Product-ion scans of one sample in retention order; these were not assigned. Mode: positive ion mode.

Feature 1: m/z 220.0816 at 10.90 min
DOMINANT: 83.968, 127.999, 155.930
MAJOR: 81.964, 110.070, 173.982
MINOR: 84.909, 130.956
TRACE: 54.917, 71.982, 87.980, 98.044, 101.952, 102.879, 113.037, 115.083, 117.975, 123.978, 129.982, 138.150, 143.190, 144.105, 156.949, 158.840, 187.981

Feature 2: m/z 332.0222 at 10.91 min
DOMINANT: 148.977, 225.153, 238.184, 290.080
MAJOR: 116.007, 144.930, 156.015, 187.944, 196.970, 198.215, 227.077, 227.922, 239.050, 241.936, 245.058, 252.898, 255.916, 269.005, 272.024, 282.076, 286.020, 296.036, 300.098
MINOR: 99.001, 190.925, 209.070, 213.004, 304.068

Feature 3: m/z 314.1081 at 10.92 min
DOMINANT: 84.950, 90.937
MAJOR: 88.917, 92.038, 97.009
MINOR: 61.010, 72.898, 99.018, 126.996, 144.893, 148.952, 149.967, 225.005, 238.132, 268.241, 282.048, 299.152
TRACE: 80.935, 114.931, 134.973, 143.954, 163.186, 167.093, 187.015, 227.146, 286.228, 300.056, 305.869

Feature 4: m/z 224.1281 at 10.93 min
DOMINANT: 92.976
MAJOR: 79.000, 120.960, 164.951
MINOR: 57.930, 60.056, 90.953, 105.007, 119.051
TRACE: 61.926, 72.084, 84.933, 93.925, 94.928, 96.020, 97.066, 103.080, 106.992, 113.021, 124.892, 129.967, 144.817, 148.983, 150.024, 159.860, 164.189, 177.986, 188.990

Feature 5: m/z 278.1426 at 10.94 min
DOMINANT: 83.946, 84.915, 204.038
MAJOR: 129.995, 131.040, 161.989
MINOR: 144.119, 157.885, 158.933, 162.971, 185.951, 190.172, 195.963, 205.020, 214.050, 214.934, 232.115, 260.155
TRACE: 85.956, 113.146, 115.037, 124.927, 145.059, 149.053, 172.899, 174.984, 187.125, 217.982

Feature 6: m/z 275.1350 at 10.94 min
DOMINANT: 127.946
MINOR: 83.028, 83.955, 129.037, 130.027, 143.119, 170.021
TRACE: 84.954, 99.943, 100.930, 110.860, 147.044, 195.101, 197.234, 198.852, 211.098, 223.025, 240.001, 241.046, 257.096, 258.093

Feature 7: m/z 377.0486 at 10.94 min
DOMINANT: 232.939
MAJOR: 214.832
MINOR: 171.058, 182.884, 185.867, 186.905, 199.108, 203.022, 204.801, 217.073, 221.058, 222.882, 225.881, 226.992, 229.103, 230.914, 243.003, 243.967, 250.991, 253.040, 254.902, 269.157, 270.882, 284.970, 297.147, 316.227, 317.095, 318.003

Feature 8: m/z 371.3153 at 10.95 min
DOMINANT: 100.931, 110.994, 128.955, 284.957
MAJOR: 90.967, 146.911, 268.120
MINOR: 56.976, 70.962, 73.102, 143.007, 147.935, 148.877, 162.834, 176.798, 242.934, 247.798, 253.987, 255.023, 255.760, 259.277, 268.808, 298.982, 309.912, 339.163, 342.418
TRACE: 204.954, 229.230

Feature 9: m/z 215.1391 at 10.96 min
DOMINANT: 71.908, 115.933
MAJOR: 69.953
MINOR: 54.910
TRACE: 74.073

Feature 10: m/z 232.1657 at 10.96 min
DOMINANT: 201.059
MAJOR: 97.979, 114.034
MINOR: 59.932, 69.919, 115.931, 157.032, 173.174, 173.988
TRACE: 54.894, 56.893, 83.914, 84.992, 88.017, 93.036, 99.005, 99.980, 108.926, 126.041, 127.028, 141.953, 145.001, 149.946, 151.973, 155.045, 165.173, 186.192, 196.201

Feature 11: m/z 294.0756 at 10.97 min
DOMINANT: 118.008, 214.023
MAJOR: 59.989, 110.930, 152.027, 170.052, 232.051
MINOR: 83.098, 87.894, 93.070, 99.984, 101.965, 133.058, 137.026, 157.114, 161.169, 167.934, 176.984, 220.850, 229.986, 233.993, 249.901, 257.884
TRACE: 144.035, 196.085, 212.996, 215.932, 222.942

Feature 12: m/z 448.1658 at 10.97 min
DOMINANT: 84.887, 126.951, 144.943
MAJOR: 162.943
MINOR: 90.924, 96.957, 98.922, 108.924
TRACE: 79.012, 80.988, 86.922, 115.008, 162.204, 210.946, 319.126, 344.889

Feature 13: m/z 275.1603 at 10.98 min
DOMINANT: 127.969
MINOR: 59.900, 83.956, 142.994, 169.975
TRACE: 81.962, 82.986, 100.031, 111.022, 128.944, 129.980, 147.001, 187.024, 240.038, 257.033

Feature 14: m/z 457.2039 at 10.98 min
DOMINANT: 254.087
MINOR: 137.948, 143.957, 180.055, 193.147, 228.885, 236.062, 260.942
TRACE: 144.857, 150.055, 152.896, 193.951, 204.038, 214.796, 222.039, 224.930, 227.233, 237.948, 243.208, 256.728, 288.833, 290.892, 293.149, 301.158, 306.975, 317.275, 327.871, 397.113

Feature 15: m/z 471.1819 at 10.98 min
DOMINANT: 125.919, 137.920, 204.023
MAJOR: 144.007, 186.059
MINOR: 83.961, 105.995, 155.920, 167.947, 204.913, 260.916, 278.916, 285.942, 326.033, 330.904
TRACE: 186.892, 292.711, 303.912, 308.983, 312.020, 316.816, 318.125, 320.924, 324.955, 328.706, 349.877, 363.678, 378.912

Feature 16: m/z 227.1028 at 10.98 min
DOMINANT: 83.938, 115.992
MAJOR: 69.948
MINOR: 54.899, 69.083, 81.108, 82.945, 92.960, 95.095, 109.039, 120.979, 128.037, 130.878, 133.035, 135.095, 149.016, 177.009, 180.974, 185.144, 199.076, 212.177
TRACE: 66.888, 96.880, 101.129, 133.852, 136.948, 167.045, 194.957

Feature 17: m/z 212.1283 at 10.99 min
DOMINANT: 153.975, 194.076
MINOR: 72.984, 85.076, 119.062, 148.096, 166.163, 168.101, 183.965
TRACE: 68.088, 69.955, 88.903, 90.909, 107.002, 120.942, 121.943, 123.954, 124.991, 131.030, 137.040, 149.152, 150.045, 151.918, 152.969, 155.160, 177.089, 192.125, 195.058

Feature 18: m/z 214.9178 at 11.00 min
DOMINANT: 72.005, 115.932
MINOR: 70.019
TRACE: 54.905, 95.072

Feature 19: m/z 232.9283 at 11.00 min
DOMINANT: 74.001, 158.922, 186.901, 202.025
MAJOR: 85.952, 115.121, 132.002, 154.971, 176.953
MINOR: 56.006, 97.959, 98.902, 102.949, 113.044, 113.869, 129.970, 133.009, 135.022, 141.008, 145.127, 146.955, 168.924, 174.938, 182.982, 190.981, 197.080, 201.090, 214.898

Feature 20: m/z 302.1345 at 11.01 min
DOMINANT: 187.071
MAJOR: 185.009, 196.974, 231.027
MINOR: 87.891, 124.937, 127.117, 140.981, 167.001, 169.088, 195.016, 195.981, 213.073, 225.058, 256.173, 267.053
TRACE: 97.916, 109.955, 139.018, 150.156, 167.918, 171.028, 177.948, 214.062, 215.093, 240.070, 284.116, 285.129

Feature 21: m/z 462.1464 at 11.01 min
DOMINANT: 358.847
MAJOR: 341.022
MINOR: 72.962, 90.865, 148.986, 166.966, 223.020, 224.958, 324.987, 428.977
TRACE: 74.941, 303.262, 310.019, 342.851, 355.753, 358.137, 360.979, 361.772, 363.009, 364.160, 368.239

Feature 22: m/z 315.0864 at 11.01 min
DOMINANT: 269.029
MAJOR: 90.970, 224.994
MINOR: 92.041, 96.924, 146.975, 148.940, 157.838, 159.929, 162.944, 183.973, 185.854, 194.981, 199.225, 202.998, 203.960, 207.049, 223.029, 226.937, 232.146, 232.908, 237.060, 253.100, 254.301, 254.970, 269.843, 270.802, 282.986

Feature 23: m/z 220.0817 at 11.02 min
DOMINANT: 83.966, 128.021, 156.002
MAJOR: 82.037, 109.956, 173.963
MINOR: 84.994
TRACE: 68.996, 72.021, 85.952, 89.961, 95.051, 97.045, 101.959, 104.966, 117.970, 122.132, 123.017, 124.115, 124.877, 125.918, 130.093, 132.021, 137.965, 141.161, 141.979, 156.980, 202.979

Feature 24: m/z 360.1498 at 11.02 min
DOMINANT: 126.862
MAJOR: 144.972
MINOR: 68.953, 90.937, 96.935, 98.975, 104.861, 109.021, 114.994, 142.918, 162.938, 298.151
TRACE: 116.011, 130.975, 133.031, 178.945, 179.971, 212.949, 223.946, 227.951, 256.200, 265.759, 269.832, 270.892, 280.023, 282.101, 292.720, 314.375

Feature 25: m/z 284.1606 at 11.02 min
DOMINANT: 69.962, 187.115
MINOR: 98.074
TRACE: 69.023, 98.977, 111.067, 113.032, 124.942, 126.166, 132.954, 134.905, 152.007, 161.118, 167.122, 177.137, 180.855, 182.985, 184.025, 195.975, 196.858, 212.222, 213.053, 215.899, 219.928, 223.975, 237.917, 240.206, 242.251

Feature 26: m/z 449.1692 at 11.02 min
DOMINANT: 84.888, 144.917, 145.983
MAJOR: 86.021, 126.930, 128.056, 162.849
MINOR: 60.910, 68.934, 90.930, 96.998, 98.044, 163.960, 269.188
TRACE: 72.954, 78.981, 91.992, 99.045, 109.007, 109.979, 144.185, 161.994, 228.894, 278.001, 286.906, 298.898, 327.312, 328.953

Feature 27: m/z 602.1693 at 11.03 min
DOMINANT: 127.042, 224.974
MAJOR: 98.900, 206.959, 242.894
MINOR: 84.968, 108.869, 261.036
TRACE: 81.070, 170.990, 183.186, 216.862, 235.018, 240.032, 248.110, 287.115, 291.680, 295.081, 298.010, 345.985, 371.192, 371.965, 385.897, 391.432

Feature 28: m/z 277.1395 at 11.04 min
DOMINANT: 83.879
MAJOR: 129.966
MINOR: 101.957, 128.009, 148.002, 195.030, 213.013
TRACE: 59.944, 129.022, 142.002, 143.071, 156.958, 158.936, 166.932, 171.006, 172.026, 176.796, 187.040, 189.062, 214.024, 223.027, 234.793, 240.992

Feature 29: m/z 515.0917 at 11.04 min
DOMINANT: 294.962
MAJOR: 276.873, 439.059
MINOR: 174.955, 193.015, 200.964, 216.917, 218.945, 302.973, 321.040, 336.932, 344.970, 363.048, 379.089, 421.026, 457.005, 469.025
TRACE: 199.125, 229.023, 261.030, 272.935, 296.182, 298.317, 304.980, 312.768, 313.901, 319.030, 320.276

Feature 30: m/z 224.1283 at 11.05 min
DOMINANT: 92.991
MAJOR: 121.029, 165.044
MINOR: 57.994, 59.889, 90.960, 118.994
TRACE: 94.959, 99.010, 101.123, 103.111, 104.912, 111.146, 119.927, 135.033, 146.035, 147.008, 149.094, 149.971, 159.925, 163.794, 171.014, 178.108, 192.973, 206.065, 207.142

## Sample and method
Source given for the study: grassland soil
Mass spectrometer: Orbitrap Fusion
Preparation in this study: Soil extracted with water; analysed by LC-MS on an Orbitrap Fusion.
Study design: Water extract of grassland soil from a prairie biological station was analysed by LC-MS as a tutorial dataset.
Sample: setting: prairie grassland; method: Orbitrap Fusion; material: soil; extract: water
Data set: Konza Prairie soil LCMS analysis
Keywords: soil, metals, grassland
Repository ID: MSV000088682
